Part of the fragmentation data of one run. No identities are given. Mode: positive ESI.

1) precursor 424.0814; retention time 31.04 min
{"data": [[55.938,11.6],[93.033,2.5],[105.034,15.9],[105.039,15.9],[149.026,96.0],[149.979,53.8],[160.969,13.1],[177.975,13.8],[193.966,36.1],[204.959,22.3],[221.958,100.0],[237.032,19.9],[248.946,42.6],[248.958,24.5],[262.045,8.4],[278.025,56.2],[278.941,13.0],[322.014,41.8]]}

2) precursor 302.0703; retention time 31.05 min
{"data": [[56.970,8.5],[82.980,1.5],[111.012,8.5],[113.028,11.1],[117.000,7.0],[144.989,11.6],[147.993,11.7],[149.016,2.0],[160.990,38.7],[204.979,11.5],[217.053,100.0],[235.061,19.7],[235.075,7.4],[261.042,37.6]]}

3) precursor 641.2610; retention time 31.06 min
{"data": [[160.988,3.4],[204.992,7.7],[217.048,11.8],[217.066,2.6],[235.076,8.2],[261.046,71.9],[301.138,3.1],[363.113,100.0],[363.161,3.4],[641.259,13.5]]}

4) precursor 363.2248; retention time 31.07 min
{"data": [[56.969,2.0],[111.014,6.8],[113.022,3.4],[113.029,3.4],[117.003,9.9],[144.992,14.9],[149.016,3.9],[160.991,13.6],[217.055,100.0],[235.054,4.9],[235.079,19.8],[261.020,1.7],[261.042,58.6],[261.054,25.2],[279.060,8.1]]}

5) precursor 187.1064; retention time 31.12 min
{"data": [[55.937,58.5],[56.944,55.9],[59.934,66.3],[60.940,41.2],[71.930,13.1],[72.939,99.3],[86.938,31.6],[89.941,17.9],[97.972,49.6],[100.933,46.8],[100.958,100.0],[101.965,40.9],[104.933,15.4],[116.952,16.7],[117.936,16.4],[128.951,24.2],[145.930,51.5],[159.072,14.3]]}

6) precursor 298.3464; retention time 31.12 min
{"data": [[73.047,8.6],[74.054,8.7],[180.000,14.0],[190.020,9.3],[192.003,42.6],[205.019,7.2],[206.018,16.9],[207.033,26.2],[215.885,7.4],[221.953,7.5],[221.966,5.0],[248.988,8.0],[249.978,30.2],[249.990,43.3],[261.037,8.1],[266.022,50.5],[282.051,100.0],[298.344,5.8]]}

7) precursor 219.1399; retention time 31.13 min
{"data": [[56.948,5.6],[57.074,5.6],[85.082,10.2],[120.083,32.4],[133.104,25.6],[157.104,9.3],[201.130,89.0],[203.143,100.0]]}

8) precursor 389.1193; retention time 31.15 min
{"data": [[73.050,50.0],[74.049,35.7],[149.050,21.0],[189.023,15.7],[190.997,21.8],[207.031,84.5],[223.061,17.1],[248.985,13.5],[250.965,36.3],[250.979,18.2],[251.969,100.0],[266.985,18.7],[267.003,60.8],[268.007,63.3],[281.052,24.0],[282.058,38.5],[356.081,97.3],[372.085,38.7]]}

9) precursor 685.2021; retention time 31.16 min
{"data": [[147.072,10.2],[207.024,13.5],[207.039,10.8],[221.084,19.5],[267.004,18.4],[281.055,12.6],[282.065,6.3],[341.012,29.4],[341.029,31.1],[342.015,32.9],[342.030,19.0],[355.072,45.9],[356.063,28.3],[356.084,14.1],[429.075,52.3],[430.077,17.5],[430.092,50.5],[685.195,100.0]]}

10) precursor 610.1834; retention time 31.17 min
{"data": [[73.049,7.7],[147.065,14.9],[207.025,4.2],[207.048,1.0],[221.084,27.3],[265.007,7.0],[266.999,37.4],[281.053,47.1],[326.965,7.8],[339.039,2.7],[355.069,100.0],[400.988,31.8],[415.020,6.6],[489.064,17.5],[577.127,5.2],[610.185,54.9]]}

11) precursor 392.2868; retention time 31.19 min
{"data": [[71.089,5.1],[149.024,100.0],[150.025,62.5],[167.031,13.7],[254.958,2.4],[359.068,11.5]]}

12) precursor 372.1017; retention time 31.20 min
{"data": [[73.049,43.5],[74.052,7.3],[129.056,10.9],[133.012,6.9],[149.046,7.4],[178.960,8.1],[222.923,7.2],[248.985,11.4],[250.003,9.5],[250.960,47.6],[251.962,30.6],[266.022,15.7],[267.004,44.3],[267.996,100.0],[281.070,8.1],[282.061,24.3],[286.003,10.2],[356.076,70.1]]}

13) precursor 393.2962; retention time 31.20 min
{"data": [[149.021,12.5],[149.028,37.4],[150.026,100.0],[151.031,87.7]]}

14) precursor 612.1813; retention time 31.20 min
{"data": [[73.047,6.5],[207.028,10.9],[221.085,16.9],[222.090,11.3],[223.089,16.9],[266.999,18.5],[267.011,12.4],[267.997,6.2],[268.992,43.4],[281.053,55.5],[282.051,12.7],[326.965,10.3],[328.973,13.7],[355.060,21.4],[355.081,12.5],[356.080,5.3],[357.069,100.0],[612.185,79.5]]}

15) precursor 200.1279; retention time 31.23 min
{"data": [[55.937,35.3],[56.969,5.1],[70.066,22.5],[72.936,5.7],[84.081,49.4],[92.997,6.5],[128.952,7.6],[156.092,8.4],[200.126,100.0]]}

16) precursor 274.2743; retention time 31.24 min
{"data": [[57.072,1.0],[70.069,3.2],[77.041,4.5],[88.074,1.8],[102.096,0.6],[106.086,2.6],[133.021,2.2],[153.070,3.2],[154.072,3.2],[171.034,3.3],[173.046,7.6],[176.896,0.9],[201.048,47.4],[256.267,7.2],[274.272,100.0]]}

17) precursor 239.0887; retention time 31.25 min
{"data": [[56.967,10.0],[91.050,4.2],[156.888,100.0],[239.091,6.9]]}

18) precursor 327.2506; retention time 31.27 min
{"data": [[77.039,0.5],[80.975,3.8],[98.985,18.8],[152.061,3.2],[153.075,1.0],[174.984,2.1],[215.018,2.1],[215.030,4.7],[233.039,6.5],[251.051,2.9],[327.249,100.0]]}

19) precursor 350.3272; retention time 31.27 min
{"data": [[55.063,100.0],[69.072,37.3],[72.082,76.3],[80.949,20.2],[91.054,85.7],[171.120,88.1],[321.329,40.3]]}

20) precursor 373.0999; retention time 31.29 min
{"data": [[73.050,22.9],[74.053,9.7],[75.047,7.6],[178.961,5.0],[208.990,5.4],[224.935,7.5],[250.986,23.8],[252.960,19.8],[266.991,30.7],[267.008,26.6],[268.003,12.3],[268.997,100.0],[282.073,6.3],[283.055,10.5],[283.069,6.3],[287.014,8.5],[357.071,42.6],[357.091,13.0]]}

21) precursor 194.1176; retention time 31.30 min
{"data": [[51.028,5.3],[53.044,7.2],[55.024,9.1],[58.068,11.2],[65.036,5.9],[77.039,48.3],[79.051,8.7],[91.055,3.5],[107.050,100.0],[130.063,11.2],[135.043,96.8],[166.084,9.5],[179.073,3.3],[194.114,75.3]]}

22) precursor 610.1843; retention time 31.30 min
{"data": [[73.048,11.9],[147.065,10.5],[207.033,2.5],[221.082,26.5],[250.982,4.1],[265.017,7.1],[267.000,49.4],[281.049,34.1],[281.064,4.4],[326.944,4.7],[326.977,4.7],[355.066,100.0],[371.103,5.0],[400.966,5.2],[400.989,25.2],[415.022,1.8],[415.042,7.1],[610.193,31.1]]}

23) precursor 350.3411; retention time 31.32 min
{"data": [[55.058,39.2],[69.072,9.8],[91.053,11.2],[201.047,100.0]]}

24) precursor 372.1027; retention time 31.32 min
{"data": [[73.047,30.0],[74.048,14.3],[98.983,5.1],[178.963,9.1],[207.037,4.9],[248.988,5.4],[249.978,13.5],[249.995,6.1],[250.965,25.0],[251.955,5.4],[251.969,21.0],[266.018,21.6],[266.994,51.4],[268.000,100.0],[282.039,9.3],[282.059,18.6],[283.269,16.5],[356.069,49.1]]}

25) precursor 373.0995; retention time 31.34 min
{"data": [[73.048,25.5],[133.013,13.1],[250.008,6.7],[250.955,6.8],[250.977,45.0],[251.971,6.8],[252.953,6.8],[252.970,38.4],[266.994,31.3],[267.009,26.7],[267.030,20.9],[267.999,10.5],[268.994,100.0],[270.977,9.4],[281.059,19.1],[283.039,33.5],[357.067,20.1],[357.078,38.9]]}

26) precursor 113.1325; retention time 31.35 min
{"data": [[55.056,6.1],[55.936,22.9],[67.056,25.1],[71.931,100.0],[72.939,36.6],[95.084,31.8]]}

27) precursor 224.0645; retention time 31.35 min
{"data": [[67.933,3.6],[74.049,8.0],[84.959,4.5],[96.935,10.9],[96.944,2.4],[133.916,4.3],[134.009,7.9],[137.967,10.1],[146.050,7.5],[163.965,6.3],[165.987,9.5],[179.969,5.0],[190.012,3.4],[190.993,12.8],[192.000,70.4],[207.026,10.7],[208.033,100.0],[210.002,7.1]]}

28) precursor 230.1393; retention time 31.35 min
{"data": [[66.036,17.9],[84.957,13.5],[86.061,20.4],[98.056,7.3],[148.088,35.6],[148.109,17.8],[176.069,29.2],[194.098,81.6],[230.138,100.0]]}

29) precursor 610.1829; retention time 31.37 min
{"data": [[73.049,6.6],[147.067,8.6],[207.037,7.5],[221.081,18.7],[221.094,6.7],[250.972,4.1],[267.004,38.5],[268.979,3.2],[281.052,35.8],[285.001,3.3],[326.961,11.7],[355.068,100.0],[371.094,5.0],[400.978,7.8],[400.996,17.4],[415.049,6.6],[489.050,10.7],[610.187,56.8]]}

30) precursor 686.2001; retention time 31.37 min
{"data": [[147.072,7.9],[149.062,4.0],[221.080,19.4],[222.082,3.6],[267.001,4.0],[281.044,19.1],[341.018,24.1],[342.009,9.0],[342.020,3.0],[343.013,48.3],[355.058,18.4],[356.067,9.2],[400.992,9.8],[429.089,10.1],[430.085,6.8],[431.069,20.3],[431.091,16.9],[686.194,100.0]]}

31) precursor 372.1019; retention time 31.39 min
{"data": [[73.049,25.1],[111.043,7.3],[133.016,15.4],[135.989,5.4],[204.002,6.6],[223.946,6.9],[249.976,5.5],[249.990,15.6],[250.968,21.1],[250.990,16.5],[251.971,59.6],[264.988,9.4],[266.018,13.2],[266.996,44.5],[268.000,100.0],[281.048,30.1],[282.055,23.3],[356.076,80.6]]}

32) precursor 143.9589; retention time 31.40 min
{"data": [[50.021,33.2],[55.059,27.9],[57.071,10.6],[57.937,100.0],[58.943,28.8],[70.067,35.3],[71.053,7.9],[77.046,41.2],[91.045,26.9],[98.954,32.7],[98.963,23.3],[115.059,40.3],[128.045,74.3],[142.062,22.4]]}

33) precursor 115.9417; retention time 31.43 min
{"data": [[55.060,40.6],[55.940,24.3],[56.965,8.2],[57.073,5.5],[57.938,100.0],[58.074,2.8],[59.050,22.5],[70.069,54.8],[73.065,15.4],[73.931,9.3],[73.941,9.3],[74.938,67.3]]}

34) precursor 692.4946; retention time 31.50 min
{"data": [[55.057,4.2],[73.068,17.0],[121.065,9.4],[147.102,28.0],[511.375,19.3],[583.406,20.6],[675.427,66.6],[675.464,53.6],[675.508,14.8],[692.500,100.0]]}

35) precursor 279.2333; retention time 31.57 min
{"data": [[57.074,2.0],[65.040,6.2],[77.043,2.3],[80.028,1.7],[93.035,5.9],[121.028,14.6],[128.065,1.4],[149.023,100.0],[173.051,1.9],[201.046,12.7]]}

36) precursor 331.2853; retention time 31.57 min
{"data": [[55.057,24.4],[57.073,4.8],[69.072,31.4],[71.088,35.0],[80.974,25.9],[81.068,22.2],[83.083,7.5],[83.091,11.2],[93.071,4.0],[95.087,49.7],[97.106,16.2],[98.985,100.0],[121.107,13.6],[176.987,16.9],[245.232,38.6],[313.029,37.1],[313.045,21.8],[313.324,29.1]]}

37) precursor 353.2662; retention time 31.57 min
{"data": [[353.085,4.2],[353.112,14.2],[353.222,2.8],[353.268,100.0],[353.295,4.2],[353.350,34.5]]}

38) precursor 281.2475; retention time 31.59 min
{"data": [[56.969,11.8],[67.055,20.5],[121.026,10.3],[121.069,13.8],[122.030,10.4],[123.037,24.3],[135.119,10.9],[149.019,26.7],[149.026,97.4],[150.025,67.1],[151.029,100.0],[162.979,16.0],[190.993,13.0],[202.993,13.4],[205.018,13.4],[248.982,44.4],[248.997,34.6],[265.029,48.4]]}

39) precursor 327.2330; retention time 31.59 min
{"data": [[51.028,3.8],[77.040,19.5],[80.976,10.5],[98.985,100.0],[151.050,4.9],[152.063,53.3],[153.069,12.8],[156.893,7.5],[168.056,15.1],[174.987,14.7],[174.998,5.6],[184.863,7.3],[215.026,24.3],[228.093,11.1],[233.027,3.1],[233.040,17.0],[251.046,12.7],[291.054,5.7]]}

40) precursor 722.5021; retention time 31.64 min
{"data": [[71.084,1.4],[89.062,8.2],[133.084,13.0],[165.091,1.1],[177.116,6.7],[221.151,2.5],[247.213,10.2],[291.225,4.4],[579.330,2.0],[705.467,34.5],[705.496,24.2],[722.497,100.0]]}

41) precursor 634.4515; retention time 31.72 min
{"data": [[85.100,1.1],[89.061,7.8],[133.087,6.8],[165.085,4.6],[247.189,1.9],[247.209,2.8],[291.215,4.0],[291.232,12.2],[491.290,18.4],[617.387,20.6],[617.423,44.2],[617.450,2.9],[634.447,100.0]]}

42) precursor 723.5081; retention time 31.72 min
{"data": [[89.059,11.8],[177.110,4.1],[706.469,74.5],[723.504,100.0]]}

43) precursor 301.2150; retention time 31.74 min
{"data": [[72.937,6.5],[91.054,14.5],[117.073,16.5],[127.007,25.8],[133.102,92.3],[164.069,19.5],[176.851,10.1],[252.988,24.2],[255.146,24.3],[269.014,100.0],[285.054,25.7]]}

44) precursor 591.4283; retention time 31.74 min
{"data": [[71.088,1.3],[85.104,1.0],[89.061,8.8],[121.064,3.4],[177.120,8.7],[221.151,3.1],[248.214,4.2],[291.230,14.1],[292.240,21.2],[574.398,86.4],[574.421,35.4],[591.434,100.0]]}

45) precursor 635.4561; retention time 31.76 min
{"data": [[85.101,4.6],[89.060,15.8],[133.081,6.4],[165.089,4.8],[175.097,4.9],[177.113,13.2],[209.125,5.4],[247.202,6.8],[248.202,23.4],[248.224,5.8],[291.240,15.8],[292.232,30.7],[491.277,16.5],[492.279,19.2],[617.437,3.1],[618.422,100.0],[618.450,32.3],[633.442,9.3]]}

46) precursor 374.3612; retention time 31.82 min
{"data": [[73.050,14.2],[74.045,15.8],[75.044,8.6],[210.038,4.8],[250.976,5.3],[252.968,21.1],[253.960,15.8],[266.998,21.7],[267.019,42.0],[267.999,66.2],[269.001,10.9],[269.996,89.8],[282.044,5.6],[326.341,88.3],[358.071,100.0]]}

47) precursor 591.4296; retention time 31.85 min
{"data": [[89.060,1.8],[291.230,15.9],[574.399,44.8],[591.435,100.0]]}

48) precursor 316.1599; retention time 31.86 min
{"data": [[149.060,20.7],[157.092,10.6],[188.900,52.5],[214.922,24.9],[263.169,41.3],[281.194,14.2],[283.046,100.0]]}

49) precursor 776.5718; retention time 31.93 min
{"data": [[89.062,5.4],[133.080,1.6],[133.089,10.2],[177.116,15.1],[591.365,35.3],[591.397,13.8],[776.582,100.0]]}

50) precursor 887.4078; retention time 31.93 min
{"data": [[69.036,10.0],[155.064,100.0],[241.100,37.5],[241.114,29.1],[327.135,43.7],[345.153,67.3]]}

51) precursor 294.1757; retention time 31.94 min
{"data": [[65.041,15.5],[66.047,9.4],[91.052,19.3],[91.060,8.3],[92.058,18.5],[101.065,11.6],[106.065,7.9],[108.077,8.0],[121.023,17.0],[121.104,8.5],[122.033,13.6],[149.020,100.0],[150.025,76.7],[150.862,7.1],[161.097,7.3],[172.087,7.6],[202.050,21.9],[232.130,5.9]]}

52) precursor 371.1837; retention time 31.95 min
{"data": [[73.049,27.8],[101.060,3.5],[111.043,4.5],[129.054,8.5],[133.013,3.9],[147.065,3.8],[178.965,5.4],[191.004,3.1],[207.033,3.9],[222.936,7.3],[248.988,16.1],[250.967,42.1],[265.021,12.8],[266.998,100.0],[268.980,5.0],[281.052,19.4],[285.010,4.7],[355.070,40.8]]}

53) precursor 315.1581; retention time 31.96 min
{"data": [[58.065,11.0],[77.040,12.7],[84.960,66.8],[158.893,73.1],[165.073,18.6],[297.343,100.0]]}

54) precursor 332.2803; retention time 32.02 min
{"data": [[58.063,3.7],[58.071,3.7],[91.056,42.4],[240.271,100.0],[314.033,30.3]]}

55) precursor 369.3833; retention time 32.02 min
{"data": [[57.076,4.2],[243.209,2.1],[324.323,94.8],[324.340,35.4],[369.380,100.0]]}

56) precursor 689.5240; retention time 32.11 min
{"data": [[133.088,4.9],[177.106,5.6],[503.325,28.5],[504.301,30.9],[689.520,100.0]]}

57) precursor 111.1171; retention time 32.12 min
{"data": [[50.017,18.6],[55.058,39.1],[57.937,100.0],[79.058,4.7],[81.046,14.2],[83.933,4.8],[98.963,49.8]]}

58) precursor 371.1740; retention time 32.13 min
{"data": [[73.049,31.5],[83.049,3.6],[101.059,3.4],[127.005,6.0],[129.053,7.3],[133.011,6.6],[149.042,4.9],[178.965,4.6],[206.993,5.5],[207.028,3.3],[222.936,9.1],[248.988,19.7],[250.966,57.4],[265.021,24.9],[266.997,100.0],[268.979,10.7],[281.052,17.8],[355.068,35.0]]}

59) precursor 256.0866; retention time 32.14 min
{"data": [[56.968,4.8],[81.078,5.7],[82.069,23.0],[84.958,58.6],[91.056,6.1],[115.056,34.1],[126.995,21.5],[127.007,100.0],[140.917,35.1],[158.929,16.0],[165.068,32.7],[180.076,17.1],[180.091,17.1],[182.102,17.2],[186.926,34.8],[210.092,36.9]]}

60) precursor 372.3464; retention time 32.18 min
{"data": [[73.050,14.6],[74.048,11.7],[222.940,12.7],[223.934,10.2],[248.977,5.4],[249.984,20.2],[250.963,16.2],[250.971,5.4],[251.047,8.1],[251.965,52.7],[266.013,29.2],[267.003,43.2],[268.001,100.0],[269.976,11.2],[282.041,28.6],[311.288,27.1],[356.063,16.1],[356.077,16.1]]}

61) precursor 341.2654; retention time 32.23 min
{"data": [[65.040,9.0],[91.054,5.7],[150.049,8.4],[152.062,69.9],[165.071,49.7],[166.079,15.5],[167.086,31.1],[168.054,8.9],[181.068,11.6],[182.069,10.4],[215.023,35.3],[228.095,36.3],[228.105,5.2],[229.038,44.2],[229.063,13.0],[247.055,35.1],[265.070,30.8],[341.270,100.0]]}

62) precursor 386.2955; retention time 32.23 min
{"data": [[80.947,0.7],[152.060,2.8],[165.063,3.9],[251.032,1.2],[341.072,1.4],[341.093,19.5],[386.296,100.0]]}

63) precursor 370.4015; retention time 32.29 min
{"data": [[71.090,2.8],[73.049,4.2],[165.091,6.4],[250.962,2.6],[267.003,39.1],[281.062,2.8],[325.327,14.9],[355.077,9.3],[370.403,100.0]]}

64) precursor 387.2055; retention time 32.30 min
{"data": [[151.003,4.4],[267.165,100.0]]}

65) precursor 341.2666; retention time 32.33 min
{"data": [[65.041,18.1],[91.058,16.6],[150.041,7.5],[151.053,15.1],[152.061,73.1],[153.069,15.2],[165.069,31.5],[166.075,10.5],[167.087,19.8],[181.068,34.4],[185.101,8.3],[228.091,15.4],[229.039,55.6],[247.040,6.4],[251.041,9.7],[265.074,6.7],[296.305,7.0],[341.268,100.0]]}

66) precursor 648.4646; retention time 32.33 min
{"data": [[89.058,16.5],[133.083,2.1],[133.096,1.4],[209.117,1.7],[253.142,1.9],[261.208,7.7],[305.249,22.9],[349.269,6.7],[629.375,3.0],[631.418,22.4],[631.443,16.4],[648.460,100.0]]}

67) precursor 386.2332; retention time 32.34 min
{"data": [[107.052,23.3],[152.060,43.1],[163.105,38.4],[163.116,9.6],[165.068,38.7],[341.091,100.0],[341.110,55.6]]}

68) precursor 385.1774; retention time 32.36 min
{"data": [[84.089,2.6],[324.325,25.6],[324.334,15.3],[385.178,100.0]]}

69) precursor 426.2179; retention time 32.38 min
{"data": [[281.138,3.0],[366.199,25.8],[426.217,100.0]]}

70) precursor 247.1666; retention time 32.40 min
{"data": [[82.980,13.3],[93.073,9.4],[107.062,5.0],[124.091,100.0],[229.121,29.5]]}

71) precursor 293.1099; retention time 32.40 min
{"data": [[65.043,12.1],[84.959,9.2],[91.055,100.0],[101.057,15.1],[121.059,5.5],[149.022,73.3],[183.042,33.8],[201.047,35.4]]}

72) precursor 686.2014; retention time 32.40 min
{"data": [[207.034,19.5],[221.091,29.3],[222.083,11.0],[266.999,12.1],[267.988,16.1],[281.050,16.5],[326.971,22.3],[341.013,68.2],[342.022,11.4],[342.998,13.7],[343.017,13.7],[355.067,23.2],[356.078,9.3],[429.095,30.6],[430.093,23.0],[431.078,10.2],[431.100,5.1],[686.197,100.0]]}

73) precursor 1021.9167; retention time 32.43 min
{"data": [[367.140,6.3],[453.181,7.1],[539.194,5.1],[626.231,4.1],[711.276,2.9],[729.263,3.0],[883.360,4.9],[969.929,6.8],[1021.906,100.0]]}

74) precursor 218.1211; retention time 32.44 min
{"data": [[70.063,3.4],[84.082,26.5],[91.054,1.9],[110.096,3.2],[124.110,5.7],[128.105,8.6],[128.112,2.3],[134.093,1.2],[135.925,4.7],[138.092,2.4],[156.101,17.1],[182.118,6.8],[182.128,4.1],[200.127,100.0]]}

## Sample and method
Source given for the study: vinegar
Instrument: Agilent 5977B,  TripleTOF5600
Material: commercial vinegar
Title: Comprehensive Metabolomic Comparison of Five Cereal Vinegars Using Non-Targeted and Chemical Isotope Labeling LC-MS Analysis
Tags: GC-MS, LC-MS
